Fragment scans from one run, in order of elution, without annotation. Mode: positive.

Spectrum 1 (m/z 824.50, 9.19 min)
{"peak_mz": [336.0495,338.0513,340.0460,391.0553,393.0494,442.0620,444.0542,446.0508,448.0550,495.0639,497.0620,499.0546,501.0480,503.0423,550.0499,552.0598,605.0649,607.0547],
 "intensity": [244,478,408,489,492,322,945,898,486,259,796,999,696,260,294,368,273,252]}

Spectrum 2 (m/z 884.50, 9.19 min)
{"peak_mz": [445.0534,446.0449,446.0538,499.0514,551.0560,551.0626,552.0531,552.0663,553.0511,553.0577,553.0677,554.0434,554.0600,555.0532,605.0545,605.0684,606.0507,606.0612],
 "intensity": [506,647,598,502,639,555,999,824,892,901,753,557,789,529,506,522,585,517]}

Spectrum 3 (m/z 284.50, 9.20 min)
{"peak_mz": [71.0357,75.0228,88.0603,149.0212,173.0508,201.0418,201.0478,201.0538,202.0470,202.0530,279.0865,279.0935,279.1006,280.0888,280.0912,280.0959,280.1006,280.1053],
 "intensity": [153,236,109,333,109,859,999,413,139,169,772,895,588,139,139,159,149,119]}

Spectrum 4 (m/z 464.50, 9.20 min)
{"peak_mz": [71.0357,88.0629,177.0407,179.0394,181.0380,194.0694,196.0650,230.0442,232.0381,234.0363,283.0450,283.0522,285.0467,287.0386,336.0496,338.0435,340.0460,342.0361],
 "intensity": [131,189,999,923,318,105,99,173,199,117,213,244,414,270,175,342,257,135]}

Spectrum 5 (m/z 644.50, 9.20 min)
{"peak_mz": [177.0444,179.0376,283.0498,285.0443,287.0458,336.0522,337.0484,338.0487,339.0479,340.0434,341.0377,342.0465,391.0525,392.0490,393.0494,444.0453,446.0508,448.0461],
 "intensity": [298,271,285,538,272,357,215,999,453,726,224,236,469,289,401,309,449,282]}

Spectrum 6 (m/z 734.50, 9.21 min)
{"peak_mz": [283.0474,285.0443,287.0434,336.0496,338.0461,340.0434,342.0439,389.0551,391.0525,393.0494,395.0458,442.0560,444.0542,446.0479,448.0490,497.0588,499.0545,501.0511],
 "intensity": [218,291,221,662,999,839,437,289,637,644,329,239,559,623,440,271,300,280]}

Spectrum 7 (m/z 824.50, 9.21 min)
{"peak_mz": [336.0522,338.0461,340.0460,389.0551,391.0553,393.0439,395.0458,442.0560,444.0542,446.0508,448.0490,497.0493,499.0514,501.0480,503.0486,550.0531,552.0596,605.0648],
 "intensity": [383,672,424,306,656,559,350,344,925,974,547,619,999,637,242,249,320,297]}

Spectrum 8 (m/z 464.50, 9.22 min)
{"peak_mz": [71.0344,88.0601,105.0876,177.0422,179.0372,181.0377,196.0686,230.0438,232.0420,234.0359,283.0493,285.0438,287.0453,289.0371,336.0490,338.0508,340.0429,342.0330],
 "intensity": [184,240,94,983,999,328,102,180,182,137,238,405,237,128,174,377,326,138]}

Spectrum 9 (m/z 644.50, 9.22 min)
{"peak_mz": [177.0422,179.0429,283.0493,285.0438,287.0382,336.0542,337.0556,338.0430,339.0526,340.0429,341.0424,342.0382,391.0436,392.0483,393.0488,444.0594,446.0383,446.0562],
 "intensity": [439,358,223,489,351,325,184,999,501,627,204,205,318,262,399,283,231,276]}

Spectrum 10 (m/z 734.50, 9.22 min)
{"peak_mz": [283.0469,285.0438,287.0429,336.0516,338.0456,340.0429,342.0408,389.0518,391.0519,393.0488,395.0452,442.0583,444.0535,446.0532,448.0484,497.0580,499.0538,501.0504],
 "intensity": [240,345,257,648,999,877,428,249,612,611,285,239,585,545,414,237,276,217]}

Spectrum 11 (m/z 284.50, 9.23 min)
{"peak_mz": [71.0357,73.0338,75.0228,81.0678,88.0603,91.0516,149.0213,149.0333,173.0471,177.0407,201.0458,202.0451,240.2245,240.2376,274.2628,274.2768,279.0889,280.0960],
 "intensity": [115,73,281,73,105,115,441,76,135,94,999,125,73,94,146,178,885,200]}

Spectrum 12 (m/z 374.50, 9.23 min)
{"peak_mz": [71.0346,73.0313,75.0240,88.0629,90.0583,105.0864,177.0426,179.0395,181.0381,230.0485,232.0403,283.0475,285.0372,285.0491,286.2148,287.0435,338.0514,340.0487],
 "intensity": [291,124,155,328,124,93,999,869,263,93,145,114,167,156,103,114,124,114]}

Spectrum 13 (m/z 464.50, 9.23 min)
{"peak_mz": [71.0346,88.0629,105.0864,177.0407,179.0376,181.0381,196.0651,230.0485,232.0360,234.0407,283.0498,283.0617,285.0491,287.0411,336.0497,338.0488,340.0461,342.0466],
 "intensity": [170,294,121,999,962,392,136,168,266,130,235,150,396,260,215,366,293,144]}

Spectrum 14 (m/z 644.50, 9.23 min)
{"peak_mz": [177.0407,179.0338,283.0498,285.0491,287.0435,336.0497,336.0600,337.0537,338.0462,339.0454,340.0487,342.0362,391.0415,391.0582,392.0574,393.0495,446.0480,446.0599],
 "intensity": [379,285,243,444,312,343,302,285,999,562,819,272,304,407,255,539,331,275]}

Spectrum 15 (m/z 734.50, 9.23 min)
{"peak_mz": [283.0498,285.0420,287.0387,336.0497,338.0462,340.0435,342.0414,389.0525,391.0498,393.0468,395.0459,444.0543,446.0510,448.0461,448.0521,497.0558,499.0515,501.0513],
 "intensity": [259,385,258,662,999,990,460,250,642,609,310,582,650,387,391,246,276,258]}

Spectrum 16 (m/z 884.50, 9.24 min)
{"peak_mz": [444.0543,445.0536,446.0480,471.5544,472.5504,473.5505,499.0578,550.0532,551.0594,552.0598,553.0545,554.0534,555.0532,604.0696,605.0546,606.0543,607.0582,608.0560],
 "intensity": [413,527,491,369,457,351,455,390,711,999,975,857,555,359,566,510,597,456]}

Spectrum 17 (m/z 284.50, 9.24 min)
{"peak_mz": [60.0794,71.0324,75.0230,75.0279,88.0631,91.0531,117.0733,123.0761,149.0215,173.0567,177.0447,201.0461,202.0493,274.2747,275.2684,275.2848,279.0915,280.0986],
 "intensity": [150,100,248,247,100,179,88,88,477,150,113,999,138,931,138,150,858,199]}

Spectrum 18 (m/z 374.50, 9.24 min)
{"peak_mz": [71.0383,73.0303,73.0352,75.0218,75.0267,88.0645,90.0598,105.0866,177.0410,179.0397,181.0383,232.0405,283.0453,283.0525,285.0422,286.2151,287.0438,338.0465],
 "intensity": [441,104,135,104,93,361,231,93,999,863,252,125,104,125,270,104,114,125]}

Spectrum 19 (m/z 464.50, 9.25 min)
{"peak_mz": [71.0347,88.0618,177.0410,179.0397,181.0383,230.0445,232.0427,234.0431,283.0477,285.0470,287.0414,289.0379,336.0551,338.0543,340.0437,342.0365,391.0640,393.0554],
 "intensity": [216,268,999,992,294,176,154,132,250,371,217,110,134,276,259,98,90,90]}

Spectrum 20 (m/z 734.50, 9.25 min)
{"peak_mz": [283.0477,285.0446,336.0499,338.0465,340.0437,342.0443,389.0527,389.0583,391.0501,393.0470,395.0434,395.0490,444.0515,446.0512,448.0464,497.0528,499.0517,501.0515],
 "intensity": [246,324,668,999,895,413,237,240,681,618,302,258,524,583,405,251,281,235]}

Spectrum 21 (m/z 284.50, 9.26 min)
{"peak_mz": [60.0790,71.0356,75.0263,91.0514,149.0212,201.0439,201.0499,274.2723,275.2613,275.2660,275.2753,275.2800,279.0867,279.0914,279.0961,279.1032,280.0914,280.0962],
 "intensity": [133,70,108,111,223,386,305,999,65,101,148,119,252,240,239,143,70,70]}

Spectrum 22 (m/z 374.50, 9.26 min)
{"peak_mz": [71.0356,71.0380,73.0336,88.0615,90.0541,90.0581,105.0848,105.0906,107.0810,177.0426,179.0395,179.0508,181.0362,285.0446,286.2150,338.0439,338.0517,340.0438],
 "intensity": [386,343,164,574,91,192,115,137,97,999,810,175,251,128,111,120,106,103]}

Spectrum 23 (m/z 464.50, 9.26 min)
{"peak_mz": [71.0332,88.0628,105.0892,177.0444,179.0395,181.0362,194.0675,196.0631,230.0422,232.0382,234.0408,283.0453,285.0469,287.0413,336.0474,338.0465,340.0464,342.0443],
 "intensity": [136,163,90,999,960,274,108,120,183,216,84,198,423,285,196,346,264,151]}

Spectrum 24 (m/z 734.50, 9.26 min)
{"peak_mz": [285.0446,336.0500,338.0465,340.0438,342.0417,389.0529,389.0584,391.0503,393.0472,395.0464,442.0567,444.0548,446.0515,448.0497,497.0596,499.0522,499.0585,501.0520],
 "intensity": [370,712,999,939,480,250,238,690,623,318,242,560,589,388,260,279,254,244]}

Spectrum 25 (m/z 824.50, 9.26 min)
{"peak_mz": [336.0526,338.0517,340.0438,391.0475,393.0500,442.0537,444.0489,446.0485,448.0467,497.0627,499.0554,501.0551,503.0557,550.0574,551.0536,552.0573,605.0555,605.0694],
 "intensity": [296,359,279,450,347,399,722,854,480,906,999,735,300,307,367,440,282,296]}

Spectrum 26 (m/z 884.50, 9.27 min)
{"peak_mz": [445.0482,446.0515,471.5580,472.5510,472.5632,473.5511,499.0522,500.0547,501.0520,551.0602,552.0606,553.0553,554.0543,555.0507,605.0624,606.0621,607.0557,608.0570],
 "intensity": [441,562,389,471,368,415,454,379,347,618,801,999,725,414,502,492,556,376]}

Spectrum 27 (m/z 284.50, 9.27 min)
{"peak_mz": [60.0779,60.0801,71.0344,75.0227,75.0263,149.0177,149.0211,149.0263,201.0437,201.0497,274.2744,275.2704,275.2798,279.0818,279.0912,279.0982,279.1053,280.0983],
 "intensity": [218,185,87,121,127,176,214,151,366,213,999,193,172,129,293,241,92,86]}

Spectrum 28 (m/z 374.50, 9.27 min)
{"peak_mz": [71.0344,73.0312,75.0239,88.0615,90.0568,105.0877,124.0368,177.0443,179.0394,181.0361,230.0463,232.0380,283.0427,283.0522,285.0515,336.0497,338.0488,340.0539],
 "intensity": [598,164,114,688,219,200,106,841,999,270,97,106,159,106,160,97,107,124]}

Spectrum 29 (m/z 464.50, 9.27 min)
{"peak_mz": [71.0356,88.0615,177.0406,179.0394,181.0342,194.0693,230.0463,232.0445,234.0406,283.0474,285.0467,287.0434,336.0497,338.0488,340.0435,342.0362,391.0555,393.0496],
 "intensity": [200,166,999,886,309,104,198,227,166,241,338,256,163,312,224,105,99,98]}

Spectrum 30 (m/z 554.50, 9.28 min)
{"peak_mz": [177.0424,179.0394,283.0427,285.0443,285.0515,287.0339,287.0387,336.0419,336.0497,336.0574,338.0436,338.0514,340.0279,340.0357,340.0461,340.0565,393.0496,541.3972],
 "intensity": [572,605,353,557,538,260,322,340,357,405,867,999,347,412,625,287,276,260]}

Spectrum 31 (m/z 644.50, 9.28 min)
{"peak_mz": [177.0406,179.0394,283.0474,285.0443,287.0458,336.0522,337.0433,337.0536,338.0436,339.0454,340.0409,341.0430,342.0336,391.0471,393.0468,444.0454,446.0391],
 "intensity": [466,499,378,596,343,407,255,257,999,479,839,279,389,360,375,294,368]}

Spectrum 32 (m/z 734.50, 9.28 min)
{"peak_mz": [283.0474,285.0419,287.0410,336.0522,338.0462,340.0435,342.0414,389.0525,391.0499,393.0468,395.0460,442.0592,444.0514,446.0510,448.0462,497.0559,499.0548,501.0514],
 "intensity": [211,289,205,580,999,852,439,250,614,579,277,202,516,571,364,231,265,217]}

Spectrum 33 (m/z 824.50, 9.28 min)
{"peak_mz": [338.0488,340.0435,391.0526,393.0440,442.0562,444.0573,446.0510,448.0432,448.0552,497.0559,499.0516,501.0514,503.0488,550.0600,551.0562,552.0533,605.0618,607.0619],
 "intensity": [366,287,389,271,258,697,712,310,349,660,999,648,247,317,225,392,352,280]}

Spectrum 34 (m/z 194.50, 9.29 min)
{"peak_mz": [65.0350,65.0384,67.9307,67.9331,72.0415,72.0451,77.0374,91.0516,92.0557,92.0571,108.9605,119.0471,119.0502,119.0533,131.9302,135.0411,135.0461,192.1369],
 "intensity": [79,84,77,142,117,85,77,999,84,84,103,923,899,534,71,90,77,287]}

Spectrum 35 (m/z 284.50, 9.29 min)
{"peak_mz": [60.0803,71.0346,71.0405,73.0314,75.0241,88.0630,91.0516,117.0716,149.0196,150.0234,179.0339,201.0459,202.0492,274.2746,274.2956,275.2800,279.0914,280.0914],
 "intensity": [160,224,70,67,105,97,83,53,260,60,67,366,60,999,59,213,320,83]}

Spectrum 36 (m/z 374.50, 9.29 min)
{"peak_mz": [71.0358,73.0326,88.0630,90.0570,105.0879,177.0408,179.0414,181.0382,230.0465,232.0469,283.0500,285.0469,286.2198,287.0461,336.0525,338.0516,340.0437,353.1494],
 "intensity": [421,170,380,122,104,999,825,305,80,112,112,217,96,104,120,162,128,80]}

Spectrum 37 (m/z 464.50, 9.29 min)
{"peak_mz": [71.0346,88.0616,90.0583,105.0864,177.0408,179.0414,181.0382,230.0486,232.0404,234.0386,283.0476,285.0445,287.0413,336.0473,338.0516,340.0489,342.0416,393.0470],
 "intensity": [201,234,120,106,999,953,251,211,284,118,215,400,228,149,340,238,125,97]}

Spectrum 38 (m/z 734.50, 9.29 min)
{"peak_mz": [283.0476,285.0421,287.0413,336.0499,338.0490,340.0437,342.0416,389.0527,391.0501,393.0498,395.0462,442.0564,444.0546,446.0512,448.0494,497.0561,499.0518,501.0485],
 "intensity": [198,320,209,623,999,863,404,243,562,586,325,200,582,572,446,218,277,223]}

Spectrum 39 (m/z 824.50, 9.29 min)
{"peak_mz": [336.0499,338.0490,340.0515,389.0527,391.0473,393.0498,442.0535,444.0546,446.0512,448.0464,497.0592,499.0581,501.0516,503.0522,550.0602,551.0663,552.0469,605.0550],
 "intensity": [293,537,372,292,561,479,340,969,999,520,724,729,520,337,266,330,414,420]}

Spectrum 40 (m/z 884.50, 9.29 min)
{"peak_mz": [444.0605,445.0479,446.0512,447.0468,471.5455,472.5507,473.5508,499.0518,501.0516,551.0663,552.0635,553.0615,554.0505,555.0503,605.0654,606.0512,606.0651,607.0621],
 "intensity": [463,514,733,496,456,557,437,592,426,656,870,999,888,464,369,391,424,370]}

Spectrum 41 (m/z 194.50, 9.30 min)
{"peak_mz": [65.0369,67.9327,72.0411,72.0459,90.9005,91.0525,108.9571,119.0482,120.0476,120.0522,120.0538,120.0553,131.9281,135.0407,135.0472,149.0191,192.1325,192.1383],
 "intensity": [87,87,81,74,102,823,94,999,81,74,74,74,74,94,81,107,266,301]}

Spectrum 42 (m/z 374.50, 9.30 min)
{"peak_mz": [71.0354,73.0334,75.0237,88.0599,90.0606,105.0860,117.0666,149.0191,177.0403,179.0390,181.0377,232.0442,283.0447,285.0487,286.2168,287.0407,338.0536,353.1436],
 "intensity": [693,204,124,458,159,124,90,90,999,904,296,135,135,216,193,135,124,113]}

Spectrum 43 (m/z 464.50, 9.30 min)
{"peak_mz": [71.0366,88.0639,177.0403,179.0372,181.0358,194.0710,230.0417,232.0399,234.0381,283.0447,285.0392,285.0487,287.0431,289.0348,336.0441,338.0484,340.0431,342.0332],
 "intensity": [140,145,999,862,299,108,176,228,102,219,350,354,244,97,165,286,235,114]}

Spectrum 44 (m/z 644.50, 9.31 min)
{"peak_mz": [177.0403,179.0372,283.0518,285.0416,287.0407,336.0493,337.0429,338.0510,339.0476,340.0457,342.0410,391.0551,392.0459,393.0464,444.0480,444.0629,446.0536],
 "intensity": [386,343,248,428,236,419,263,999,555,904,279,498,306,382,263,236,436]}

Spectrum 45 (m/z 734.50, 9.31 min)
{"peak_mz": [283.0471,285.0439,287.0407,336.0518,338.0458,340.0431,342.0436,389.0549,391.0522,393.0492,395.0484,442.0588,444.0539,446.0506,448.0488,497.0586,499.0544,501.0510],
 "intensity": [244,355,274,633,999,867,405,242,640,547,273,225,532,563,402,236,291,268]}

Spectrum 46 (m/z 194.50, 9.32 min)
{"peak_mz": [65.0348,65.0370,65.0393,67.9317,67.9340,72.0425,90.8980,90.9020,91.0513,92.0528,107.0502,119.0468,120.0493,120.0539,149.0175,149.0244,192.1345,192.1384],
 "intensity": [71,95,77,83,83,77,83,77,713,65,71,999,113,77,83,77,215,223]}

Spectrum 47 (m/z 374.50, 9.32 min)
{"peak_mz": [71.0344,73.0324,88.0614,90.0581,105.0891,177.0404,179.0373,181.0340,194.0691,230.0460,232.0356,232.0485,283.0470,285.0463,285.0558,286.2192,287.0383,338.0380],
 "intensity": [782,199,530,235,170,956,999,297,122,122,122,122,122,170,170,134,219,122]}

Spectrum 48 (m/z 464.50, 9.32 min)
{"peak_mz": [71.0356,88.0601,90.0567,177.0404,179.0392,181.0359,194.0730,230.0460,232.0399,234.0446,283.0470,285.0439,287.0431,336.0492,338.0432,340.0430,342.0435,391.0521],
 "intensity": [216,219,94,999,991,300,86,158,182,86,258,422,268,192,343,300,149,118]}

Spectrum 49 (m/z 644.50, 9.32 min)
{"peak_mz": [177.0404,179.0373,283.0470,285.0416,286.0450,287.0431,336.0466,337.0532,338.0457,339.0449,340.0430,342.0383,391.0521,393.0490,444.0626,446.0504],
 "intensity": [425,427,305,679,207,320,428,256,999,443,892,320,466,431,211,311]}

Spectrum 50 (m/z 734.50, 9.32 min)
{"peak_mz": [283.0470,285.0439,287.0407,336.0518,338.0457,340.0430,342.0409,389.0547,391.0493,393.0462,395.0454,442.0585,444.0537,446.0504,448.0486,497.0583,499.0540,501.0507],
 "intensity": [267,333,243,603,999,945,429,238,575,610,285,213,519,543,400,231,271,256]}

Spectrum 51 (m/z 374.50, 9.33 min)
{"peak_mz": [71.0343,71.0414,73.0311,88.0613,90.0580,105.0890,124.0414,177.0422,179.0410,181.0396,230.0481,232.0399,234.0381,283.0542,285.0416,287.0359,338.0432,353.1409],
 "intensity": [693,101,229,754,197,243,98,999,836,275,83,98,76,106,200,98,130,106]}

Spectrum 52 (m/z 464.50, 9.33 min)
{"peak_mz": [71.0343,88.0626,90.0593,177.0422,179.0391,181.0358,196.0647,230.0481,232.0442,234.0359,283.0447,285.0463,287.0455,289.0420,336.0518,338.0484,340.0483,342.0410],
 "intensity": [177,213,89,999,913,274,101,148,209,135,191,317,224,112,172,321,292,137]}

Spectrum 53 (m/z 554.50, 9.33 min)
{"peak_mz": [71.0343,177.0403,179.0410,230.0460,283.0471,285.0416,287.0407,336.0467,336.0596,338.0484,339.0398,340.0379,342.0384,391.0550,393.0491,444.0598,446.0327,446.0595],
 "intensity": [321,837,852,287,416,664,545,531,329,999,276,759,260,322,390,275,244,276]}

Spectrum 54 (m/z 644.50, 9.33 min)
{"peak_mz": [177.0422,179.0391,283.0542,285.0439,287.0431,336.0544,337.0507,338.0484,339.0450,340.0405,341.0452,342.0384,391.0522,392.0542,393.0491,395.0371,444.0628,446.0446],
 "intensity": [309,397,223,538,309,395,298,999,483,801,232,261,412,290,415,221,310,387]}

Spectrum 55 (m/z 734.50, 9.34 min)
{"peak_mz": [283.0471,285.0439,287.0407,336.0493,338.0458,340.0431,342.0410,389.0576,391.0494,393.0491,395.0427,442.0557,444.0539,446.0506,448.0487,497.0554,499.0511,501.0509],
 "intensity": [249,347,225,654,999,979,482,252,631,622,296,227,544,606,441,264,298,233]}

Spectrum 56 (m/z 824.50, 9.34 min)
{"peak_mz": [338.0458,340.0483,391.0466,393.0463,444.0539,446.0535,448.0428,495.0605,497.0616,499.0574,501.0572,503.0451,550.0661,551.0590,552.0594,554.0530,605.0612,607.0648],
 "intensity": [409,234,430,336,746,654,361,255,795,999,592,258,295,222,389,276,277,243]}

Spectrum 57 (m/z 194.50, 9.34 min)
{"peak_mz": [65.0349,65.0371,67.9330,72.0438,77.0360,77.0410,90.9008,90.9048,91.0514,91.0541,92.0569,108.9604,119.0485,120.0525,135.0393,149.0211,192.1347,192.1484],
 "intensity": [62,62,83,77,83,56,104,56,779,670,83,90,999,104,90,90,317,93]}

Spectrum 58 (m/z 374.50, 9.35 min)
{"peak_mz": [71.0356,73.0337,75.0239,88.0602,90.0568,105.0877,177.0424,179.0393,181.0360,230.0462,283.0497,285.0442,286.2122,287.0433,338.0434,338.0538,340.0433,353.1411],
 "intensity": [456,165,133,499,156,113,999,873,293,103,164,195,156,113,133,144,144,92]}

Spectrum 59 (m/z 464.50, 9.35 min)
{"peak_mz": [71.0356,88.0615,177.0424,179.0393,181.0322,196.0669,230.0440,232.0423,234.0426,283.0497,285.0465,287.0433,336.0468,338.0486,340.0406,342.0412,391.0552,444.0481],
 "intensity": [170,213,999,934,315,117,190,262,183,220,344,234,180,298,302,106,124,94]}

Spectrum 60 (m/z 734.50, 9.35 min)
{"peak_mz": [283.0473,285.0442,287.0433,336.0494,338.0460,340.0433,342.0412,389.0522,391.0524,393.0465,395.0429,442.0559,444.0510,446.0477,448.0459,497.0523,499.0512,501.0510],
 "intensity": [245,311,206,649,999,824,447,249,598,575,284,217,531,564,394,225,251,214]}

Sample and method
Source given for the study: Water
This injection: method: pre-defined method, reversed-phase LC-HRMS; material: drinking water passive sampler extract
